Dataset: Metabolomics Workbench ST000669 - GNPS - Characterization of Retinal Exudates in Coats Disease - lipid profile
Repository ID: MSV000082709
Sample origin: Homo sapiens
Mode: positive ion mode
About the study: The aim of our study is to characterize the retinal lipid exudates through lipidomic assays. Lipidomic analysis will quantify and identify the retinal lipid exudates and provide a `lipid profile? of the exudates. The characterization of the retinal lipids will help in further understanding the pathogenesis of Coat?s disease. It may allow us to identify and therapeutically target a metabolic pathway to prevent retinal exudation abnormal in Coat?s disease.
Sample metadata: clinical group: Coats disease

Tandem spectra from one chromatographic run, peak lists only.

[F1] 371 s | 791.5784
strong (>30%): 369.352 370.355 791.568
medium (5-30%): 184.072 309.278 404.388 405.392 579.524 650.522 704.573 783.024 783.059
weak (<5%): 459.369 564.460 650.495

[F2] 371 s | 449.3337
strong (>30%): 59.063
medium (5-30%): 165.091 416.370 431.375 432.417

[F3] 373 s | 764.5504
strong (>30%): 579.534 623.501
medium (5-30%): 184.073 706.543 706.593

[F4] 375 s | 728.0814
strong (>30%): 544.501 668.495
medium (5-30%): 184.073 522.525 542.492 543.490 545.510 666.478 669.499 692.489 703.572 704.577 725.553 726.558
weak (<5%): 146.982 667.485 669.453

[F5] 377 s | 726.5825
strong (>30%): 543.493 611.538 667.484
medium (5-30%): 262.253 287.236 542.490 546.525 666.489 708.573 709.515

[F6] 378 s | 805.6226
strong (>30%): 184.074 805.619
weak (<5%): 622.485 746.482

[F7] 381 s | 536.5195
strong (>30%): 262.253 518.491
medium (5-30%): 250.256 280.261 500.484
weak (<5%): 478.196 488.479

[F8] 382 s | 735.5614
strong (>30%): 735.563
medium (5-30%): 184.074 185.076 617.181
weak (<5%): 186.078 552.534 616.177 675.225 675.253 676.529 706.022 732.558

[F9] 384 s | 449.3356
strong (>30%): 59.062 449.341
weak (<5%): 59.090

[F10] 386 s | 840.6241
strong (>30%): 782.568
medium (5-30%): 184.074 840.612
weak (<5%): 655.567

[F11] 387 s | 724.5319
strong (>30%): 724.530
medium (5-30%): 269.226 287.239 337.276 388.262 441.239 467.259 583.506 609.520 707.498
weak (<5%): 145.100 155.010 173.021 175.145 189.164 203.180 227.181 243.218 262.263 266.282 311.235 313.257 335.261 361.277 462.307 575.506 665.522 689.537

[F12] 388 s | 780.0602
strong (>30%): 184.073 758.567 759.566 760.573
medium (5-30%): 185.076 597.488 721.478

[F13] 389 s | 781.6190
strong (>30%): 184.074 781.610
medium (5-30%): 598.488 722.475
weak (<5%): 576.505 597.484 721.476 758.569

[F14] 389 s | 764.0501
strong (>30%): 184.074 579.536 623.506 705.582 764.058
medium (5-30%): 185.080 186.080 710.484 746.596
weak (<5%): 124.999 476.319 566.533 575.498 584.567 617.163

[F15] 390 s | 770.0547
strong (>30%): 184.074 758.568 759.574 770.059
medium (5-30%): 502.328 580.541 597.485 598.488 628.526 721.471 722.481
weak (<5%): 760.580

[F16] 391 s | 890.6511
strong (>30%): 548.539 832.584 872.648 890.655
medium (5-30%): 184.073 236.234 264.269 530.527 566.552 792.679
weak (<5%): 710.589 830.515

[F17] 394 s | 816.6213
strong (>30%): 758.569
medium (5-30%): 184.074

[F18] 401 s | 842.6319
strong (>30%): 784.581
medium (5-30%): 184.073 842.630

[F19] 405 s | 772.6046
strong (>30%): 184.074 714.492
medium (5-30%): 713.496 729.483

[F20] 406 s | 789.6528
strong (>30%): 184.073 731.604
medium (5-30%): 606.495 730.487

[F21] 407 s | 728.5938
strong (>30%): 548.539 710.593 728.590
medium (5-30%): 236.237 264.269 530.529 566.550 587.531 613.554
weak (<5%): 711.524

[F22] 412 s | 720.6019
strong (>30%): 579.525
medium (5-30%): 184.073 577.525 578.522
weak (<5%): 605.549

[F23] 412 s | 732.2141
strong (>30%): 184.073
medium (5-30%): 185.076

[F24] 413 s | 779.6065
strong (>30%): 779.597
medium (5-30%): 596.536 720.529
weak (<5%): 184.073 478.329 504.336 638.557 731.615 768.598

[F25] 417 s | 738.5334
strong (>30%): 361.275 378.278 597.525
medium (5-30%): 184.074 185.078 186.079 203.180 280.299 484.280 623.494
weak (<5%): 720.534

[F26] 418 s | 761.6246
strong (>30%): 184.073 185.076
medium (5-30%): 125.001 759.155

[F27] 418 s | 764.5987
strong (>30%): 764.593
medium (5-30%): 184.073 185.077 579.535
weak (<5%): 186.078 187.080 378.278 387.291 623.540 705.468 734.573 760.586 761.586

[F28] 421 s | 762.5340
strong (>30%): 184.073 185.077
medium (5-30%): 186.078

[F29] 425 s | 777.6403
strong (>30%): 184.074 777.649
medium (5-30%): 387.289 388.293 390.281 391.284 636.539 760.578
weak (<5%): 292.301 361.276 362.278 386.280 393.299 511.296 635.532 759.543

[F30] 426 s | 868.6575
strong (>30%): 810.598
medium (5-30%): 184.073 868.651

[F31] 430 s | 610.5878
strong (>30%): 610.585
medium (5-30%): 59.062 534.526 575.487
weak (<5%): 264.269 311.256 312.266 313.263 337.277 338.279 339.277 369.354 552.533 592.569 593.466 593.493

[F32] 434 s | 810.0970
strong (>30%): 184.074

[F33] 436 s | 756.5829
strong (>30%): 756.577
medium (5-30%): 184.073 264.268 369.350 576.573 615.560 738.623
weak (<5%): 558.557 573.482 594.582 613.555 614.552 641.570 697.474 703.571 734.566

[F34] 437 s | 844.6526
strong (>30%): 786.599
medium (5-30%): 184.073 646.611 664.621 682.632

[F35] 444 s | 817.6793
strong (>30%): 184.073 759.633 817.674
medium (5-30%): 758.512

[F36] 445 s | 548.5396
strong (>30%): 264.268 548.534
medium (5-30%): 236.233 282.272 518.517 530.516
weak (<5%): 252.264 284.298

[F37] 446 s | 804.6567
strong (>30%): 746.604
medium (5-30%): 184.073

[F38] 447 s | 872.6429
strong (>30%): 872.650
medium (5-30%): 184.072 785.656 814.630
weak (<5%): 185.073 219.173 310.284 515.259 574.320 602.361 759.619 813.618 814.598 814.669 869.860

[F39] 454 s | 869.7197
strong (>30%): 811.667
medium (5-30%): 184.073 869.719

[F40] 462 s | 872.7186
strong (>30%): 872.712
medium (5-30%): 184.073 309.279 814.627
weak (<5%): 785.642 785.664 814.676

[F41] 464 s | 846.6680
strong (>30%): 788.614
medium (5-30%): 184.074

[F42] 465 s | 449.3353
strong (>30%): 59.063 419.312 449.337
medium (5-30%): 162.949 404.320 410.306

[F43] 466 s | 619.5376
strong (>30%): 601.519 601.574 619.541
medium (5-30%): 236.237 264.274 265.269 583.578 601.547 601.598
weak (<5%): 262.247

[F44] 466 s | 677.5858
strong (>30%): 617.180 677.582
medium (5-30%): 59.063 616.176

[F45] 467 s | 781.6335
strong (>30%): 389.305 390.309 392.293 393.296 640.574 722.544
medium (5-30%): 59.063 512.310 513.320 598.552
weak (<5%): 639.555

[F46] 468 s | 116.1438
strong (>30%): 74.099 116.145
medium (5-30%): 74.110
weak (<5%): 58.070

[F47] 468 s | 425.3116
strong (>30%): 425.313
medium (5-30%): 162.947 262.255 416.306
weak (<5%): 118.925 180.956 222.013 240.028 264.266

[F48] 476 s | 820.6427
strong (>30%): 762.598 820.635
medium (5-30%): 184.073
weak (<5%): 637.631 761.555 761.616 791.124

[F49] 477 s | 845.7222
strong (>30%): 787.665
medium (5-30%): 184.073 845.715

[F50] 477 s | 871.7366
strong (>30%): 813.681
medium (5-30%): 184.073 871.733

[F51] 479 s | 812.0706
strong (>30%): 184.073
medium (5-30%): 631.622 787.664 788.674 793.672 809.649
weak (<5%): 750.578 776.592
